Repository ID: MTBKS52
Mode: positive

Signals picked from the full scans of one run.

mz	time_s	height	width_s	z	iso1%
111.010	91	3.7e1	4	-	-
157.018	91	3.0e1	5	-	-
588.075	91	2.9e1	7	-	-
591.086	91	1.8e1	3	-	-
589.071	91	4.7e1	4	-	-
248.040	91	3.5e1	3	-	-
189.122	91	2.7e1	4	-	-
451.996	91	2.1e1	4	-	-
187.107	91	1.7e1	8	-	-
261.052	92	2.3e1	4	-	-
147.029	92	2.3e1	4	-	-
189.042	92	2.1e1	5	-	-
427.031	92	1.2e1	4	-	-
128.042	92	6.1e0	4	-	-
128.952	93	2.1e1	10	-	-
201.961	93	1.8e1	5	-	-
130.969	93	2.8e1	10	-	-
127.040	93	2.0e1	6	-	-
348.077	94	2.9e1	5	-	-
143.959	94	1.5e1	8	-	-
230.166	94	7.1e0	3	-	-
145.052	94	1.2e1	7	-	-
115.043	94	1.2e1	11	-	-
153.042	95	1.1e1	5	-	-
259.963	95	7.1e0	3	-	-
127.043	95	3.0e1	5	-	-
186.951	95	7.7e0	6	-	-
114.972	95	7.1e0	5	-	-
576.097	96	1.0e1	4	-	-
277.034	96	3.2e1	7	-	-
325.112	97	9.1e0	6	-	-
326.969	97	1.0e1	5	-	-
275.998	98	3.0e1	4	-	-
257.980	98	6.1e0	4	-	-
335.044	98	6.1e0	2	-	-
256.135	98	3.1e1	4	-	-
104.106	99	1.8e1	12	-	-
121.066	99	1.3e1	4	-	-
213.976	99	7.1e0	5	-	-
594.194	100	7.1e0	3	-	-
